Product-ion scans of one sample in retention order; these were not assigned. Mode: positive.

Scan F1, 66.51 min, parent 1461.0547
Big peaks (over 50%) at m/z 1442.4069, 1375.8751, 639.6483.
Mid-size peaks (10 to 50%) at m/z 842.5699, 1188.2684, 1194.0312, 1073.2350, 1443.5034, 853.4111, 1444.1757, 1424.1235, 1401.2026, 1417.0656, 1298.9821, 1403.2555, 1092.7645, 1399.3224, 1402.3606, 858.5225, 841.7039, 897.4547, 1422.8406, 1122.9691, 1265.6044, 1078.0389, 1400.3311, 1420.3202, 1360.2422, 859.5342, 600.6469, 1023.1300, 646.0905, 1344.9471, 362.3772, 768.9592, 822.4445.

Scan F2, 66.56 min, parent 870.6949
Big peaks (over 50%) at m/z 184.0322.
Small peaks (up to 10%) at m/z 811.6558, 842.1150, 852.0746, 492.5076, 853.0044, 504.4118, 464.3301, 729.8722, 490.4727, 606.7405, 746.6661, 813.9783, 853.7699, 565.5969, 522.4675, 614.0357, 524.4904, 810.1117, 685.7642, 590.3907, 588.5266, 663.7025, 680.5027.

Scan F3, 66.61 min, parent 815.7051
Big peaks (over 50%) at m/z 184.0350.
Mid-size peaks (10 to 50%) at m/z 797.7991, 392.3371, 393.3382.
Small peaks (up to 10%) at m/z 798.7610, 364.3709, 717.6018, 476.5528, 477.5281, 451.5344, 756.5846, 365.2556, 452.5249, 185.1044, 674.7264, 420.3310.

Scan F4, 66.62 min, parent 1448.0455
Big peaks (over 50%) at m/z 874.6011, 847.6960, 1448.0542, 848.6003.
Mid-size peaks (10 to 50%) at m/z 599.5551, 1431.3345, 849.5714, 875.5818, 876.7230, 1430.2581, 575.4866, 602.6704, 1389.2825, 837.4725, 1385.4471, 1403.1733, 600.6624, 777.6925, 856.9720, 1439.2018, 1412.6378, 1188.1743, 831.3135, 1352.4274, 1151.7477, 613.5873, 855.6987, 873.4181, 847.0817, 900.7982, 802.6925, 1041.0029, 1265.8156, 1414.0767, 551.8392, 823.0756.

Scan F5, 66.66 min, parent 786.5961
Big peaks (over 50%) at m/z 184.0184.
Mid-size peaks (10 to 50%) at m/z 503.2415, 768.7400.
Small peaks (up to 10%) at m/z 689.7961, 769.5526, 640.8232, 463.2690, 728.8474, 423.8321, 731.2699, 780.2600, 770.2462, 568.8823, 264.2569, 505.2228, 730.5813, 490.2289, 727.5872, 564.7395, 732.7594, 334.7169, 186.1288, 295.2926, 616.8724, 392.3548, 441.5334, 773.3713, 335.9971, 578.7169, 744.7628, 772.3440, 713.9358, 712.3318, 508.4410, 534.3839, 754.8395.

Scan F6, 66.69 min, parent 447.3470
Big peaks (over 50%) at m/z 289.0938, 141.0555.
Mid-size peaks (10 to 50%) at m/z 307.1555, 99.0529.
Small peaks (up to 10%) at m/z 85.1202, 429.3529, 149.0418, 166.9413, 430.2578, 287.8093, 319.2397, 387.2617.

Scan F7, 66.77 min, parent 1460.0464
Big peaks (over 50%) at m/z 1441.9695, 1441.1855, 841.4174.
Mid-size peaks (10 to 50%) at m/z 897.6157, 879.4803, 867.6721, 1425.0074, 1378.0222, 1442.8900, 833.6104, 857.7168, 808.5442, 934.0304, 886.3519, 853.6685, 822.6708, 1258.1031, 1237.7117, 637.6613, 1402.3411, 1198.2795, 603.3159, 1174.9784, 1282.1401, 873.4775, 1118.8677, 602.3605, 1099.0076, 843.2097, 819.5022, 894.2632, 1036.8242, 770.6555, 888.2303, 638.6630, 906.8923.

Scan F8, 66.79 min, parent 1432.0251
Big peaks (over 50%) at m/z 1413.9182, 853.5432, 854.4753, 578.4265, 1073.3043.
Mid-size peaks (10 to 50%) at m/z 1371.4932, 839.6354, 1372.4127, 855.5896, 1414.6940, 766.9638, 1395.6697, 1409.8929, 665.4730, 713.7620, 1373.8767, 890.7706, 579.6022, 605.6793, 852.4833, 840.4977, 577.6294, 829.0216, 580.5733, 813.1183, 1251.3114, 682.5605, 831.4792, 1204.1874, 655.2653, 1090.3949, 1308.2347, 857.5591, 715.5985, 1006.1875, 1170.2874.

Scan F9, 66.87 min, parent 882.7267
Big peaks (over 50%) at m/z 184.0956, 741.6909.
Mid-size peaks (10 to 50%) at m/z 823.6462, 185.0039, 863.9963, 864.7622, 855.1301, 795.8143, 504.4978, 822.6603, 839.8754, 866.0537, 797.8180, 686.4547, 594.3682, 488.1947.
Small peaks (up to 10%) at m/z 837.6156, 646.7698, 313.3063, 824.5505, 619.5563, 505.2814, 394.7173, 478.5170, 275.2467, 577.7424, 560.8157, 867.1993, 839.1915, 558.4829, 626.6506, 475.3557, 677.9729, 573.3628, 563.5753, 593.5668.

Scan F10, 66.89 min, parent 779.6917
Big peaks (over 50%) at m/z 184.0731.
Mid-size peaks (10 to 50%) at m/z 146.9816, 186.0775, 597.4858, 185.0766, 656.6208.
Small peaks (up to 10%) at m/z 575.4985, 389.3042, 120.9667, 187.0810, 125.0018, 147.0059, 175.7907, 547.7462, 367.3723, 469.7823, 182.1140, 444.6933, 297.9003, 168.0415, 580.9619, 119.1536.

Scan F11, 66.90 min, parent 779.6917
Big peaks (over 50%) at m/z 721.5392.
Mid-size peaks (10 to 50%) at m/z 656.7545, 762.7896, 392.2273, 597.4418, 639.6007, 389.3588, 745.6298, 722.4431, 737.6455, 763.6639.
Small peaks (up to 10%) at m/z 682.7760, 634.7732, 611.5966, 641.9528, 725.6608, 659.0979, 720.9089, 746.4407, 368.7810, 683.7588, 184.0879, 499.4250, 393.3275, 771.9976, 539.4370, 502.3095, 417.2000, 589.4309, 680.5386, 650.1163, 719.7917, 520.2598, 749.4750, 760.3713, 340.3307.

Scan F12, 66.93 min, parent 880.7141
Big peaks (over 50%) at m/z 184.0139.
Mid-size peaks (10 to 50%) at m/z 821.6992, 739.6707.
Small peaks (up to 10%) at m/z 184.9583, 697.7499, 592.5649, 820.7998, 283.2593, 186.0224, 837.8431.

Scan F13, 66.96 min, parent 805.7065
Big peaks (over 50%) at m/z 184.0732.
Mid-size peaks (10 to 50%) at m/z 185.0769, 186.0777.
Small peaks (up to 10%) at m/z 682.6462, 146.9820, 187.0814, 623.5016, 601.5219, 125.0003, 135.0798, 95.0856, 492.3651, 753.4441, 767.7028, 227.7439.

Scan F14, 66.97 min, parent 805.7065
Big peaks (over 50%) at m/z 747.4971, 682.6395.
Mid-size peaks (10 to 50%) at m/z 183.9709, 788.6815, 763.6033, 186.0879, 660.6053, 185.2246, 789.4720, 623.5398.
Small peaks (up to 10%) at m/z 550.5131, 621.6569, 665.7717, 762.5021, 415.3741, 776.4014, 771.8351, 392.2679, 662.7546, 622.8998, 492.3500, 187.1515, 524.3361, 418.3266, 764.6115, 552.3351, 446.2464, 684.0493, 464.4687, 619.5645, 748.5309, 206.1701, 711.3904, 420.4095, 607.4982, 626.4657.

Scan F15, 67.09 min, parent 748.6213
Big peaks (over 50%) at m/z 184.0993.
Mid-size peaks (10 to 50%) at m/z 730.7672, 506.7614, 576.6968, 644.6895, 620.6068, 529.6061, 501.7667, 465.5113, 547.6396, 576.0063, 732.1442, 185.1131, 493.4001, 577.5978, 392.8579.
Small peaks (up to 10%) at m/z 161.1778, 706.6144, 707.5558, 429.3065, 530.8852, 244.9667, 468.4103, 716.7661, 343.2957, 548.5790, 489.6788, 565.6773, 437.9572, 520.5143, 233.8084, 315.2468, 471.4796, 705.5087, 448.4453, 508.4492.

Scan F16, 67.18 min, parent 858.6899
Big peaks (over 50%) at m/z 717.7616, 184.0984, 840.3921, 800.8251, 660.1812, 839.7480.
Mid-size peaks (10 to 50%) at m/z 821.2848, 715.6338, 629.7099, 601.5303, 799.6854, 675.3297, 548.4580, 517.3004, 830.9011, 698.8542, 676.0468, 828.4579, 773.9589, 573.3951, 815.8342, 331.3992, 620.5420, 818.3661, 602.7411, 491.2919, 574.0176, 371.4452.
Small peaks (up to 10%) at m/z 841.0814, 550.6580, 231.0504.

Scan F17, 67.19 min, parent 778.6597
Big peaks (over 50%) at m/z 183.9649.
Mid-size peaks (10 to 50%) at m/z 654.6299, 184.9793, 760.7373, 392.2992, 743.7762, 185.9970.
Small peaks (up to 10%) at m/z 719.5133, 390.3286, 720.6600, 387.3237, 522.5904, 735.5793, 595.5972, 761.7845, 507.1845, 655.5985, 750.4564, 561.4973, 705.5068, 748.0482, 521.6548, 589.7023, 519.4364, 481.3356, 540.3850, 547.5278, 676.8199, 394.4028, 637.8098, 593.7145, 523.2491, 591.7114, 471.2445, 734.5607, 514.0365.

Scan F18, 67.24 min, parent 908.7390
Big peaks (over 50%) at m/z 849.6936.
Mid-size peaks (10 to 50%) at m/z 890.3706, 184.0188, 878.4991, 784.5756, 625.2739, 626.3672.
Small peaks (up to 10%) at m/z 848.7454, 864.7856, 607.5332, 597.7946, 652.5826, 476.4297, 655.1162, 835.7572, 865.7672, 629.3746, 657.1602, 767.8380, 624.5166, 606.6033, 853.1683, 656.1936, 892.2955, 850.4153, 725.6718, 375.0903, 623.4370, 650.4296, 487.2649, 847.8308, 854.7957, 736.8644, 529.8030, 627.2627, 291.1581.

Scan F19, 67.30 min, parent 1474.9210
Big peaks (over 50%) at m/z 875.6107.
Mid-size peaks (10 to 50%) at m/z 601.5509, 877.6616, 876.7078.
Small peaks (up to 10%) at m/z 853.4509, 873.7159, 899.3792, 898.3640, 857.7286, 855.4594, 901.5311, 1402.4430, 976.4861, 751.7484, 1457.7251, 1247.1553, 1415.8568, 869.5679, 721.6088, 881.7286, 880.8099, 845.8759, 603.9113, 873.0092, 756.4677, 599.5562, 1056.6401, 1372.5044, 1446.3405, 602.4580, 851.5365, 562.5374.

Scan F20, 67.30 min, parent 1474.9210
Big peaks (over 50%) at m/z 875.2814.
Mid-size peaks (10 to 50%) at m/z 881.6326, 873.5208, 811.9755, 832.5079, 899.7198, 829.5953, 897.8589, 1261.6086, 1148.2743, 1316.1311, 1456.4252, 827.7200, 1370.7574, 939.5977, 1447.5535, 1160.0692, 1157.9160, 1457.1840, 1274.1792, 876.4292, 1215.9464, 575.6384.
Small peaks (up to 10%) at m/z 1071.4899, 854.5164, 1359.5687, 673.8169, 878.2225, 445.8720, 1166.8256, 500.2084.

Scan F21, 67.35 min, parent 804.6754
Big peaks (over 50%) at m/z 184.0514.
Mid-size peaks (10 to 50%) at m/z 185.0722, 186.0610, 786.7570.
Small peaks (up to 10%) at m/z 745.5985, 659.8719, 685.2542, 587.6014, 580.7876, 748.3860, 622.6453, 766.2849, 678.7660, 617.8911, 322.1676, 663.7100, 712.5801, 661.4412, 724.0872, 761.9238, 770.3925, 778.4374, 788.3673, 336.6635, 518.4307, 510.4758, 538.7080, 571.2001, 552.4081, 730.9333, 175.1822, 680.8391, 519.7778, 330.2036, 682.1251, 267.2132.

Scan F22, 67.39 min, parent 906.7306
Big peaks (over 50%) at m/z 183.9868.
Mid-size peaks (10 to 50%) at m/z 847.5444, 592.6687.
Small peaks (up to 10%) at m/z 283.2716, 284.1678, 765.8008, 888.7906, 309.2961, 723.7841, 184.9760, 863.6917, 846.0314, 591.9969, 848.5219, 520.5128, 889.8752, 829.8499, 724.6473, 887.8506, 821.6589, 594.7352, 574.5655, 619.5176, 701.8130, 610.8721, 479.4023, 618.4410, 877.1838, 662.4829, 593.4026, 776.4679, 879.0099, 517.2250, 579.5933, 561.8317, 721.7633.

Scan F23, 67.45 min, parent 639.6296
Big peaks (over 50%) at m/z 639.6280.
Mid-size peaks (10 to 50%) at m/z 621.4423, 622.3497, 611.7814.
Small peaks (up to 10%) at m/z 596.7090, 372.3736, 457.2795, 580.6483, 637.3554, 327.2063.

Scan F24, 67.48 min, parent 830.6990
Big peaks (over 50%) at m/z 184.0225.
Mid-size peaks (10 to 50%) at m/z 185.1895, 689.8027.
Small peaks (up to 10%) at m/z 619.4745, 575.2771, 465.4076, 562.5907, 546.5323, 576.8322, 440.3556, 422.4317, 172.9742, 718.3682, 813.6017, 811.8817, 295.1933, 490.2253, 560.5399, 382.9699, 488.4016, 328.0646, 400.3525, 812.8760, 186.1326.

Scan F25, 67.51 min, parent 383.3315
Big peaks (over 50%) at m/z 383.3320.
Mid-size peaks (10 to 50%) at m/z 365.4191.
Small peaks (up to 10%) at m/z 327.1208, 247.2494, 157.1231, 366.3976, 177.1778, 328.1378, 163.1331, 151.1044, 271.2237, 135.0681, 187.1187, 243.2741, 179.1138, 211.1788, 213.2187, 257.1690, 285.3022, 227.0951.

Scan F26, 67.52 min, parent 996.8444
Big peaks (over 50%) at m/z 537.5382, 555.5253.
Mid-size peaks (10 to 50%) at m/z 979.0508, 313.2701, 425.2903, 936.6917, 737.6710, 961.8885, 978.1837, 658.5267, 563.6293, 581.7549, 937.7137, 979.8036, 535.6038, 934.1414.
Small peaks (up to 10%) at m/z 909.3481, 553.6063, 935.4240, 908.0935, 574.5889, 630.4138, 427.2796, 588.5398, 389.2838, 371.0780, 295.1852, 939.8698, 714.4703, 517.4200, 841.8213, 961.1969, 628.4243, 221.0550, 579.5155, 589.7046.

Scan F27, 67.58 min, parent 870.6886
Big peaks (over 50%) at m/z 183.9793.
Mid-size peaks (10 to 50%) at m/z 746.7849, 811.7118.
Small peaks (up to 10%) at m/z 492.4451, 488.2562, 462.2914, 544.3459, 558.4860, 852.9252, 853.8522, 551.5273, 523.6125, 487.1928, 572.3505, 724.9714, 606.5511, 464.3685, 810.4813, 563.7227, 608.6094, 698.8706, 461.2449, 807.5082, 685.6943, 493.4028, 852.2960, 808.9738, 812.7124, 729.7958, 696.2218, 185.0828, 687.6677, 632.5181, 671.8069, 543.5022, 502.4015.

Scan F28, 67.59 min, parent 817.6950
Big peaks (over 50%) at m/z 693.7183, 184.1051.
Mid-size peaks (10 to 50%) at m/z 671.6392, 799.8594, 565.3405, 743.4379, 561.3995, 694.7175, 758.4945, 801.8618, 800.9189, 672.7992, 606.4114, 771.2603, 531.6017, 506.1557, 696.3610, 313.1649, 535.5106.
Small peaks (up to 10%) at m/z 185.1312, 490.4272, 587.6449, 518.7401, 705.5558, 533.4279, 352.9658, 560.4604, 603.6257, 388.2072, 517.6058, 593.4067, 519.8613, 563.6221, 747.1544, 738.4489, 781.5660.

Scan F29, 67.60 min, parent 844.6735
Big peaks (over 50%) at m/z 184.0022.
Mid-size peaks (10 to 50%) at m/z 785.6655, 827.9506, 462.2852.
Small peaks (up to 10%) at m/z 826.7831, 461.2918, 185.0584, 703.7850, 464.3934, 588.0762, 720.6924, 551.5404, 786.5253, 573.4929, 784.6555, 601.0531, 463.1173, 739.7806, 655.6445, 593.4637, 297.1427, 597.3977, 496.4832, 807.7836, 494.6981, 812.5508, 839.2567, 546.3657, 609.0397, 562.2824, 459.1845, 434.1974, 616.6362, 460.3002, 568.5095, 654.7434.

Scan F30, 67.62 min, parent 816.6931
Big peaks (over 50%) at m/z 184.0162.
Mid-size peaks (10 to 50%) at m/z 799.8304.
Small peaks (up to 10%) at m/z 757.5754, 521.5783, 798.9481, 781.9653, 545.5834, 675.8433, 467.5324, 519.4626, 185.0609, 495.5309, 493.4882, 633.7213, 599.6278, 547.7472, 631.8539, 543.5651, 571.8258, 166.0122, 756.5898, 586.6825, 573.7130, 478.4919, 627.6008, 727.6813, 392.1396, 769.0254, 575.6111.

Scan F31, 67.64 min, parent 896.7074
Big peaks (over 50%) at m/z 878.6459, 837.6638, 772.9364, 492.4388, 836.5989, 838.6655.
Mid-size peaks (10 to 50%) at m/z 713.7568, 742.8337, 853.6356, 543.7750, 658.8967, 859.3073, 714.7317, 852.5503, 697.5134, 860.7699, 818.9200, 488.5093, 891.1504, 490.2697, 529.4646, 614.3931, 520.6146, 877.8099, 183.9814, 653.5797, 869.2607, 572.5483, 625.4595, 584.4715, 645.3884, 487.1610, 784.7375, 807.8116, 336.3656, 522.4736.

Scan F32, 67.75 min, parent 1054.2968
Big peaks (over 50%) at m/z 355.0367.
Mid-size peaks (10 to 50%) at m/z 1036.1155, 281.0029, 429.1599, 503.1443, 1037.0538, 341.0290, 267.0601, 577.1078, 390.0306.
Small peaks (up to 10%) at m/z 326.7079, 450.0409, 605.5939, 1035.4429, 994.3204, 388.1190, 329.0891, 1024.0789, 940.0522, 799.2860, 415.0546, 723.8223, 369.0529, 992.4302, 998.3989, 295.1920, 1009.5055, 965.7705, 1007.3369, 921.1106, 871.7788, 630.3108, 886.3889, 325.2752, 994.9679, 1020.2900.

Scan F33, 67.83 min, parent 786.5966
Big peaks (over 50%) at m/z 184.0383, 768.6276.
Mid-size peaks (10 to 50%) at m/z 503.2228, 392.3645, 504.7292, 727.5359, 763.1445, 533.2839, 298.3578, 757.6191.
Small peaks (up to 10%) at m/z 264.2637, 760.3207, 730.5945, 494.5480, 548.6365, 716.8645, 744.5629, 646.6769, 728.5929, 477.4529, 568.3891, 416.1299, 524.4742, 488.5557, 726.6055, 490.2778, 758.6953, 641.4202, 489.2411, 565.7002, 631.6350, 186.0571, 544.4593, 611.3007, 572.6240, 702.7166.

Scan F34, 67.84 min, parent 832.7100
Big peaks (over 50%) at m/z 184.0349.
Mid-size peaks (10 to 50%) at m/z 691.7634, 185.0193, 186.0218, 815.7146.
Small peaks (up to 10%) at m/z 814.6804, 706.6655, 773.6552, 690.9221, 633.6688, 647.6823, 577.6636, 594.6697, 605.6030, 708.7712, 355.1390, 574.8605, 649.6927, 772.6122, 705.6469, 535.5003, 586.6397, 587.6560, 560.6202, 561.5753, 797.8479, 824.1019, 789.6323, 573.6559, 576.7430, 511.4976, 689.7998, 745.7023, 533.4414, 505.5220, 548.6394.

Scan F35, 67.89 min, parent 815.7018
Big peaks (over 50%) at m/z 183.9946.
Mid-size peaks (10 to 50%) at m/z 797.7864.
Small peaks (up to 10%) at m/z 756.6917, 185.0636, 365.2247, 717.5896, 393.3959, 476.4029, 390.3637, 451.7568, 674.6927, 698.7852, 435.4368, 509.5527.

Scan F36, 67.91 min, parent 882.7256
Big peaks (over 50%) at m/z 183.9505.
Mid-size peaks (10 to 50%) at m/z 823.7843, 839.6893, 184.9705, 822.5400.
Small peaks (up to 10%) at m/z 864.8607, 741.8296, 865.8348, 697.2302, 740.9659, 616.5759, 838.7072, 593.6409, 825.8864, 283.2434, 869.3081, 305.9627, 490.5358, 285.2731, 800.8461, 186.2050, 493.0360, 559.2454, 504.5553, 599.5756, 546.4633, 652.4338, 588.6193, 863.8992, 525.3783, 723.5249, 491.7703, 577.7971, 626.5737, 683.3940, 255.2882.

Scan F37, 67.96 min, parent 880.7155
Big peaks (over 50%) at m/z 184.0120.
Mid-size peaks (10 to 50%) at m/z 821.6923, 820.6288, 837.6342.
Small peaks (up to 10%) at m/z 739.8196, 697.7299, 592.7330, 185.0018, 862.9165, 283.2917, 757.7758, 614.7250, 679.6089, 863.8448, 311.2843, 535.4607.

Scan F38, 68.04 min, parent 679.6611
Big peaks (over 50%) at m/z 661.6802.
Mid-size peaks (10 to 50%) at m/z 313.2354, 662.5403.
Small peaks (up to 10%) at m/z 623.4656, 327.3784, 239.2711, 257.2340, 619.6699, 567.5275, 605.5591, 423.3174, 409.4523, 367.4127, 663.4128, 437.4946.

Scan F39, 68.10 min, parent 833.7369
Big peaks (over 50%) at m/z 184.0730.
Mid-size peaks (10 to 50%) at m/z 185.0765, 186.0774.
Small peaks (up to 10%) at m/z 747.4875, 187.0808, 146.9808, 100.0618, 207.9998, 304.0241, 575.3286, 270.9413, 320.3939, 788.6005.

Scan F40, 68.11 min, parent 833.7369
Big peaks (over 50%) at m/z 775.6417, 747.6440, 816.6857, 474.4471, 183.9906.
Mid-size peaks (10 to 50%) at m/z 817.6981, 776.8567, 791.6261, 635.5813, 708.7880, 710.5609, 693.8124, 356.1539, 774.5662, 186.1042, 703.0137, 536.6847, 818.9352, 711.4426, 355.1400, 748.5784, 464.3451, 806.2469, 649.6381.
Small peaks (up to 10%) at m/z 736.7070, 357.2253, 627.8279, 691.8191, 756.7180, 361.2690, 798.8187, 185.1266, 651.6849, 550.5784, 629.3498, 595.4795.

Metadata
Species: Homo sapiens
Instrument: LTQ Orbitrap Velos
Sample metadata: material: cultured lung cells, lipid extract; extract: MPLEx chloroform/methanol, organic phase (lipids); strain: Calu-3; time: 7 h; method: lipidomics LC-MS/MS, positive mode, C18 column, LTQ Orbitrap Velos; treatment: mock infection
Dataset: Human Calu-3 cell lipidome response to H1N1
